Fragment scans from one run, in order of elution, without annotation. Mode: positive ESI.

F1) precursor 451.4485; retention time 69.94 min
397.3341:100 377.3909:14 379.3980:5 398.2007:5 359.4176:5 433.3962:3

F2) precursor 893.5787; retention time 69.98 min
874.8572:100 656.7611:94 875.8110:83 586.7959:67 580.8639:67 854.2560:53 641.3280:51 833.5824:45 804.8165:44 702.5917:44 638.0692:44 523.6335:42 511.6067:39 568.1333:39 525.6052:37 856.8666:33 493.5417:31 471.4124:30 638.8163:30 847.7509:29 846.8326:28 721.4689:28

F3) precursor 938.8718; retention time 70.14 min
920.5975:100 921.6805:71 879.9418:49 469.4345:48 507.6005:43 497.5212:41 922.6150:34 881.1270:31 693.7097:30 805.9301:29 631.5417:25 385.2172:22 479.5148:21 654.6247:21 749.7964:21 682.5418:20 707.8046:20 451.5487:19 493.5223:19 656.4432:19 442.4574:16 875.8141:16

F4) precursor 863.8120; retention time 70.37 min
845.9171:100 505.4695:71 792.2902:63 534.5485:52 802.6973:52 855.0933:47 314.2599:42 330.1976:41 448.3913:40 804.6090:39 698.5033:35 783.3401:34 806.7863:32 551.6052:32 609.2730:31 487.4635:28 577.6374:25 847.0552:24 414.1529:23 514.6184:22 697.7864:22 761.4994:20

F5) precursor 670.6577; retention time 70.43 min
453.5245:100 452.4403:77 653.6053:57 652.7451:52 481.5205:51 480.5078:49 255.2231:36 256.2181:35 451.5042:34 241.1770:30 385.2264:26 573.5194:25 466.5674:22 227.2495:17 228.1877:16 467.5147:16 479.5110:14 635.5175:13 414.2826:12 257.2436:12 612.7681:12 383.3468:11

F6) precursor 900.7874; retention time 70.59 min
883.7971:100 578.5608:94 579.5548:93 577.5931:33 627.5305:17 626.5657:15 601.5195:15 600.5403:12 882.9893:11 865.8118:5 287.2014:5 288.1860:5 599.4547:4 625.5958:4

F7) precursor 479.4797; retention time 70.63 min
425.4272:100 405.4873:21 426.4353:12 407.4429:6 387.4080:4 389.4113:4 461.3877:3

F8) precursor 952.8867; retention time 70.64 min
649.5422:100 669.5888:60 935.0857:8 935.9572:6 627.4625:3 934.0111:3

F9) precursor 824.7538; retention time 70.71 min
551.5879:100 553.6285:69 552.5419:68 550.5005:53 807.8040:37 549.5290:31 524.4720:25 579.5521:20 525.4857:17 578.4897:15 644.7194:9 662.7627:6 806.8296:6 577.6219:5 742.8134:4 523.5062:4 765.5458:4 805.9684:3

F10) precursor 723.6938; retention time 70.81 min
364.1585:100 706.5974:66 681.5359:60 626.4282:41 361.2997:33 604.4866:21 599.9600:19 679.4777:16 705.7621:15 412.2625:13 373.0843:11 415.4011:11 544.9190:9 663.6600:9 386.1206:9 622.8112:9 707.4973:8 689.4968:8 345.0511:7 355.2426:7 619.6318:6 611.4792:6

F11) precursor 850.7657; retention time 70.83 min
577.6515:100 576.5307:76 553.4824:67 552.5186:54 579.6149:36 551.6315:35 575.5789:30 578.5786:26 550.6134:23 833.8652:18 549.5541:8 423.4319:6 815.8401:6 604.5112:4 832.9934:4 263.2935:4 395.3890:4 605.7642:4

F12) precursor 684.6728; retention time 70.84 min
359.0271:100 355.0690:94 429.0873:91 341.0171:84 221.0840:45 149.0447:36 239.0947:32 225.0422:29 430.0873:26 269.2484:19 452.4590:18 285.0088:18 467.4092:17 299.0606:17 439.3807:16 109.1010:16 453.4533:15 342.0170:14 295.1009:13 400.9786:13 356.0724:11 422.4664:10

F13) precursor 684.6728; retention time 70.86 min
453.4683:100 452.4494:92 481.4744:76 684.6695:58 430.1324:46 270.1647:45 429.0347:42 424.5206:37 269.1654:37 425.5029:36 298.2956:33 467.5189:27 667.5509:24 439.5020:24 480.5408:23 666.7483:21 271.2024:20 438.5082:20 451.5203:20 466.4814:18 242.1707:17 297.3380:15

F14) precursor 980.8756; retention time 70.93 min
695.5927:100 479.5237:84 539.4365:78 963.1278:65 791.6781:60 651.6611:43 567.5717:40 649.6228:38 696.5784:36 623.7041:33 677.4553:33 962.1252:32 847.8829:31 875.9504:31 963.8955:29 650.5703:27 735.8691:26 511.4163:26 763.8013:25 493.8310:24 673.5330:20 675.8476:19

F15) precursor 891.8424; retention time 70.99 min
891.8549:100 621.6685:9 587.6478:8 635.5042:6 873.9894:4 832.4780:3 639.6958:3 593.4403:2 833.6531:2 855.9080:2 565.7615:2 622.4683:2 705.5383:2 857.7921:2 819.6882:2 551.4916:2 858.9625:1 649.5665:1 718.7571:1 640.3754:1 588.6627:1 756.6799:1

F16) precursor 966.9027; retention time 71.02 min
949.1184:100 948.2545:42 709.4829:39 950.0322:38 710.5240:37 879.2997:22 525.4647:22 910.9110:21 479.6554:20 497.4832:19 908.9861:19 906.8707:15 685.6511:15 907.8622:15 763.6040:15 415.0983:14 493.5539:14 847.9584:14 930.6287:13 880.4462:13 721.8651:13 950.8087:12

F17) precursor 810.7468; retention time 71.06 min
630.6281:100 648.6709:48 632.7099:15 618.5875:7 537.5992:6 752.6058:5 264.1292:5 751.5365:5 792.7584:5 551.6003:4

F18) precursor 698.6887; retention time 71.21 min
312.2685:100 681.7505:93 425.3723:80 424.3575:79 453.5273:70 452.4984:63 639.4541:51 311.2536:48 423.4147:41 600.4518:38 601.5721:36 313.3014:35 680.6987:30 284.2619:29 283.2314:28 340.3916:26 411.3896:25 438.4052:25 451.5121:25 682.7280:25 436.5071:23 383.3979:22

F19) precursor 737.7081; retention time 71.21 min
184.0728:100 185.0762:32 186.0773:29 187.0799:4 106.8439:3 621.4723:3

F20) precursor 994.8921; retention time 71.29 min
479.4953:100 553.4995:86 977.0070:84 507.6028:74 581.5157:47 819.9044:45 735.6926:35 833.7491:34 889.9365:33 609.5051:30 493.5522:28 777.7368:28 805.8723:26 693.8026:25 451.4893:25 525.4073:24 935.1554:23 977.9873:23 978.8695:22 875.8461:22 976.0062:21 437.4583:21

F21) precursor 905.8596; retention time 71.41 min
621.5437:100 601.5559:84 649.5751:79 650.6041:34 622.5381:33 602.6467:26 605.6853:16 606.5530:13 888.8870:13 604.7247:13 579.5599:10 599.5504:6 327.2557:6 580.6137:4 887.7982:4

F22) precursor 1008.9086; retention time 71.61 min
479.5417:100 507.5710:79 539.5066:76 567.5707:73 595.5852:57 623.5278:53 991.0470:50 451.5168:47 777.7499:41 847.8201:39 581.6042:37 875.8911:36 735.6733:36 763.7723:35 423.4194:32 833.8959:31 553.6069:29 819.8839:29 805.8652:29 992.9506:26 493.5274:24 721.6896:22

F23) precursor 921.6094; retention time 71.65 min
547.6893:100 529.5900:76 903.9045:11 339.9763:10 903.0007:9 547.0707:8 904.6149:7 884.8943:6 877.7025:4 864.9581:4 594.4691:4 885.7950:4 321.3731:4 883.7289:3 636.8024:3 319.2185:3 361.4145:3

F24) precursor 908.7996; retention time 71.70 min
624.5043:100 625.5387:92 623.5299:91 652.5787:77 626.4875:59 601.5693:58 602.5607:57 651.6018:51 628.6223:30 600.6477:17 890.7290:15 627.5007:14 889.9205:14 599.5372:12 630.7479:11 603.5409:10 891.6609:7 811.9786:7 580.6246:6 604.5734:6 762.7650:5 653.4908:5

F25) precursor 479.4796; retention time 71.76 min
425.4184:100 479.4800:22 405.3810:17 387.3881:5 407.4754:4 426.3902:4

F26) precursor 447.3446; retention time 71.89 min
289.1605:100 141.1040:54 307.2436:17 429.3275:12 391.1467:4 373.7411:3 430.7840:3 353.2761:3

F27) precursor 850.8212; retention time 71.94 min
577.5173:100 551.5019:58 239.2366:22 95.0853:13 202.7727:11 404.7272:10 428.0426:10 494.7447:9 494.0712:9 137.1347:9 847.5496:9 131.0920:8 356.2060:8 677.7347:8 124.9749:8 215.8939:7 798.1180:7 440.1942:7 296.9996:7

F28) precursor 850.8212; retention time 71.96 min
577.6040:100 832.8521:50 551.5046:43 833.7465:39 585.5530:33 790.6682:31 578.4918:28 811.9366:25 792.4893:22 804.7117:20 667.5325:19 576.7242:17 425.1973:16 584.4802:15 437.4153:15 451.7874:15 507.5396:13 490.5210:13 484.4093:13 569.4597:13 717.6539:13 834.4100:12

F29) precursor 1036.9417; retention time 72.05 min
451.5513:100 623.5841:94 595.4928:83 479.4684:82 1019.0677:81 651.5946:58 791.7983:55 805.8452:51 423.4486:45 777.6263:43 847.8997:43 875.8726:43 721.7526:42 861.8068:41 833.8317:35 819.8060:33 1018.0199:32 707.7771:31 609.6315:26 637.4246:25 763.7406:25 1020.0776:25

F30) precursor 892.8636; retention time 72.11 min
892.8577:100 525.3871:10 878.5586:9 828.9946:8 875.0444:8 862.8877:8 813.7073:6 341.6945:6 790.2701:5 808.9596:5 873.8866:5 778.7418:4 780.3970:4 876.4795:3 674.2925:3 468.3360:3 472.5620:2 639.2177:2 297.3680:1 473.4889:1

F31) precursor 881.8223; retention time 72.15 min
580.5890:100 581.5867:80 579.5934:70 582.6083:67 607.6257:49 608.6062:41 578.5958:37 606.6465:26 864.8425:23 553.6631:9 577.5908:9 863.8895:7 552.5278:6 605.7701:5 554.6799:4

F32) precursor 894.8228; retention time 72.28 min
876.8112:100 835.9087:78 566.8098:74 852.5337:59 875.8320:48 222.0571:37 623.5157:36 496.3788:34 764.4559:32 836.7101:32 711.6783:31 612.7831:31 833.5625:29 530.5211:28 877.6062:26 540.3129:25 312.1216:23 723.6443:22 730.9065:21 867.8713:20 487.4263:20 643.1211:20

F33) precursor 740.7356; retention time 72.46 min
480.5117:100 481.5222:86 453.4870:76 452.5072:75 326.2771:65 298.2469:63 354.3176:53 599.6013:50 425.4374:43 325.2925:38 297.3411:37 723.6759:36 353.3685:33 466.4848:30 467.5106:30 451.4898:27 355.3465:27 479.4713:24 722.6823:22 312.3104:20 439.4804:19 438.5183:19

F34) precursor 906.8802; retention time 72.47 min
906.8722:100 889.8282:75 521.6227:64 451.4701:53 507.5299:50 493.4810:41 423.4477:35 465.4773:31 581.5551:26 577.6974:25 888.9703:23 549.6246:19 535.6978:18 579.6118:18 607.5849:17 606.6730:15 604.6458:14 633.6722:13 395.3823:13 605.6854:11 833.5502:9 870.9158:9

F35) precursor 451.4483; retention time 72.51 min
397.3654:100 433.4672:14 377.4358:8 379.4206:7 398.3810:6 359.4011:5 361.3922:4 434.3174:4 265.2698:3

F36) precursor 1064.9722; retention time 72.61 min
1047.1603:100 1029.0553:45 1004.4531:42 1048.2606:40 989.0485:34 1005.1307:29 861.9130:28 623.5725:26 875.8090:24 423.4692:24 1007.0859:22 897.4150:22 1008.3801:21 783.1182:18 847.9235:18 1026.9073:18 977.1335:17 964.1096:16 937.5632:16 696.9426:15 808.0000:14 968.1309:13

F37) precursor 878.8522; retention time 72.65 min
878.8456:100 579.5431:62 577.5795:51 605.5572:23 861.7505:18 743.7283:11 507.4079:8 551.5975:8 493.5142:8 860.9510:6 858.3282:6 819.8571:5 750.9548:4 639.7004:4 842.7206:3 677.8566:3 745.5077:3 606.2552:3 608.7742:3 423.6958:3 844.4742:3 625.4413:3

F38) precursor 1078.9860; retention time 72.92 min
1061.0532:100 808.7662:19 1035.1465:17 479.2902:17 1060.1738:15 1062.1313:15 875.8286:13 1020.8346:11 985.2578:11 697.4545:10 1022.7360:10 1019.0475:9 769.4016:7 929.7397:7 943.5966:7 912.8423:6 1049.2460:5 945.1133:4 1050.9960:4 1019.7432:4 347.2245:4

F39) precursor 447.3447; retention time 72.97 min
289.0966:100 141.1419:54 307.1583:36 99.1296:12 85.0919:9 429.3194:6 431.1403:6 288.0321:5 430.3793:4 148.9856:3

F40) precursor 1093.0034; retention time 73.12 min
1075.2964:100 942.8229:22 1048.2546:18 903.9330:16 1046.2793:16 871.8955:16 992.9802:14 1064.1519:13 692.7481:12 834.0997:10 1076.2416:9 1032.9490:9 465.5494:8 494.3709:8 312.3834:7 853.3199:7 1059.2854:7 978.9933:7 870.6597:7 836.9874:6 586.2966:6 707.4568:6

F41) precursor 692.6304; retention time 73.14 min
675.7833:100 468.3782:65 602.7890:51 614.5502:50 566.3351:45 620.3880:36 668.6306:25 458.3992:19 237.1611:10

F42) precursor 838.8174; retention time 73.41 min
838.8119:100 820.8615:29 791.6031:14 779.9884:10 823.0640:9 797.4329:9 184.1896:8 423.7753:7 551.6033:7 207.9935:6 796.3434:6 821.8452:6 761.6892:5 795.3601:5 430.3765:5 653.6089:5 554.6644:5 572.4308:5 740.7916:4 578.2103:4 550.3715:4 779.3337:4

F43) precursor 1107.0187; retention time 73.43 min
1089.2441:100 749.9736:27 1047.4845:23 505.4066:20 684.3006:16 1035.5756:15 781.3103:14 1016.9908:13 693.7454:12 1102.2727:11 1062.5868:11 1063.9895:10 1061.2356:10 960.2526:8 602.6852:7 665.7194:4 410.1931:4

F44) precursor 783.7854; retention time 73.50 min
724.5399:100 183.9974:42 723.5844:28 765.8939:24 766.8730:16 387.2841:15 600.6323:12 509.5442:7 603.7397:7 481.3995:7 185.0215:7 621.8000:7 748.5414:7 326.3884:7 767.8815:6 709.7159:6 507.5195:6 436.3347:5 454.4389:5 725.4408:5 695.7244:4 752.7572:4

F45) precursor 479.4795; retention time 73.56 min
425.4460:100 461.3718:28 405.4338:21 419.3350:10 443.4480:9 462.5223:7 421.1945:7 289.2927:5 391.2742:4 151.1214:4 153.1279:3 321.3277:3 229.2372:3 381.3430:3 223.2306:3 463.2884:3 409.2747:3

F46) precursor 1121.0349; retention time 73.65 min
1103.1890:100 906.5309:79 1102.1608:56 1063.9908:52 791.7206:36 1076.2435:35 1084.4983:31 1104.3456:29 916.8965:28 1064.6439:27 927.1602:25 1093.2522:22 793.0496:19 713.8778:19 367.2999:18 981.2346:16 1061.2633:13 1022.0840:11

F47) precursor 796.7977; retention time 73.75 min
655.6307:100 481.5568:66 452.5248:54 354.3702:39 424.4756:39 779.8148:30 508.5970:28 453.5070:24 382.4387:22 410.4375:22 326.3460:22 523.6099:21 438.3944:21 355.3140:21 537.5928:19 381.4224:18 368.4156:17 763.6603:17 466.5007:17 507.5312:16 616.7911:15 425.5117:15

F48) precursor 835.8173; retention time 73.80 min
184.0191:100 797.9012:53 467.3777:45 238.8328:25 724.2721:21 738.4999:19 761.5045:18 635.6064:17 348.7241:14 776.6719:14 452.4073:13 565.5626:12 235.2170:12 190.0811:12 799.7639:11 283.2567:10 567.2870:10 818.8531:9 562.4629:7 185.0396:7 817.7875:6 462.4961:6

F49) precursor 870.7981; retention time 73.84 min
852.8750:100 785.6002:54 451.5289:34 587.5571:28 423.3384:24 821.6379:19 648.9165:16 569.5686:15 853.8173:15 834.7029:15 615.8269:15 461.9601:14 784.7778:13 812.5619:12 375.3619:12 808.6130:11 499.4251:11 815.1436:11 386.4742:11 469.3039:10 429.4524:9 457.5076:9

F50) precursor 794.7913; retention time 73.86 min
353.4070:100 507.4376:73 776.9045:45 535.5677:39 325.3799:37 614.6685:35 451.5130:35 409.4631:28 493.9254:27 653.4587:24 508.1107:20 406.3412:19 759.8219:17 777.7825:17 741.7037:16 297.2737:12 381.4478:11 265.3123:10 616.6799:10 423.4331:8 780.7102:7 534.6306:7

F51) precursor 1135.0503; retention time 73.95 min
1117.2584:100 1078.9926:67 1118.2688:53 777.8470:17 1084.3171:17 1058.2245:15 959.7545:12 517.5161:10 1116.0280:10 574.6173:10 1133.0669:9 723.9427:8 1081.4784:8 923.1599:7 395.3492:7 355.1810:7 1085.8961:6 1047.2781:5 742.5894:5 684.7899:5 569.6570:5 1099.2693:3

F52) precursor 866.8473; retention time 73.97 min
683.6316:100 807.3291:94 848.8597:85 849.8560:45 662.4579:39 830.6879:35 858.3999:30 808.8202:29 763.6604:25 524.3975:24 725.5028:23 690.8151:22 492.7096:19 628.5777:19 256.0656:17 254.1910:17 580.4472:17 699.4288:17 308.3784:17 623.5864:16 747.3796:16 723.0220:15

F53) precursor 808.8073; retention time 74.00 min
424.5019:100 423.4512:79 480.5325:76 452.4787:73 451.5026:58 395.4185:49 479.5221:45 367.3890:41 368.4503:32 396.3763:32 466.4999:16 339.3587:13 438.5140:9 409.3940:8 382.4608:8 792.3777:8 354.3430:8 791.5405:7 437.4935:7 184.0684:6 410.5049:6 750.5638:4

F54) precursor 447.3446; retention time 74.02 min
289.0881:100 141.0628:63 307.1682:37 85.1171:13 99.0959:10 429.3361:9 430.9897:6 148.9878:5

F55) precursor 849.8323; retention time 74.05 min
821.7487:100 741.0078:83 722.6144:78 643.7433:75 596.4436:64 831.7330:57 813.8794:54 339.1277:53 667.6362:53 775.6906:46 405.2349:42 772.5261:42 706.0072:39 549.5131:35 344.3177:31 347.0117:29 493.4813:28 509.1446:26 708.4478:26 812.8380:25 821.1090:24 391.2667:22

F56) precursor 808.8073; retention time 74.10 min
479.5779:100 507.5252:68 423.4525:61 535.5685:40 395.4684:39 367.4056:37 451.4352:37 339.3343:34 493.5951:19 184.0709:18 311.3069:15 325.3067:15 791.8107:15 749.6246:11 297.1981:8 646.6829:7 453.5522:7 753.3655:7 628.5975:7 508.1592:7 341.4139:7 381.4105:6

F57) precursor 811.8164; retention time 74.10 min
184.0728:100 185.0765:13 264.2680:5 125.0001:3

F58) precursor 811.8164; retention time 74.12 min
183.9688:100 631.7528:70 752.6520:65 793.7299:41 649.7798:31 794.6920:29 628.5697:16 751.6362:16 453.4994:11 510.5113:10 538.4818:9 630.9590:8 725.6572:8 326.3228:8 424.1619:8 753.5150:7 713.5459:7 633.8098:7 723.8236:7 699.7908:6 340.2367:6 523.4717:6

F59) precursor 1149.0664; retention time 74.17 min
1131.5046:100 707.6701:75 1125.7507:70 939.3135:46 493.7609:38 833.9561:36 907.6069:29 451.6996:28 1089.1556:27 967.2964:26 844.8547:24 978.8262:24 487.5271:20 1104.9629:18 651.4911:16 1090.1073:16 1065.0542:15 1119.3704:11 565.5880:11 1031.3101:10 1091.9260:10 1130.1188:8

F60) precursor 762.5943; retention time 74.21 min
184.0096:100 745.7018:24 744.5898:10 184.9833:7 577.5701:5

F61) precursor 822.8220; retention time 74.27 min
452.5128:100 409.4289:72 451.5161:60 479.5106:58 437.4370:56 423.4337:53 508.5428:49 381.4345:46 466.5424:41 507.5372:36 424.4614:30 438.4642:28 353.3206:28 494.5787:27 396.4745:21 465.4101:21 395.4843:20 806.2903:19 368.4557:16 493.5503:16 485.8018:11 805.1980:10

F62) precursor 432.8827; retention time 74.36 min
320.8577:100 322.8691:77 318.8434:12 415.2508:12 210.9151:10 208.8584:8

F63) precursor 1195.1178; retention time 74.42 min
1177.5739:100 1178.2854:73 1149.2456:40 1154.3431:40 1159.1078:34 885.8665:34 1120.9049:28 968.8645:22 675.3063:22 1137.2339:21 681.8615:21 1166.5594:20 854.7963:18 1105.2266:17 1136.1918:17 753.1083:17 721.6154:16 581.5284:16 1145.2476:14 883.8804:13 597.7269:13 1135.1644:13

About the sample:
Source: Mus musculus
Instrument: LTQ Orbitrap Velos
Treatment: mock (PBS)
Extract: MPLEx chloroform/methanol, lipid phase
Strain: C57BL/6J
Material: brain cortex
Method: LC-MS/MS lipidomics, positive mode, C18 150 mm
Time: 6 days
Project: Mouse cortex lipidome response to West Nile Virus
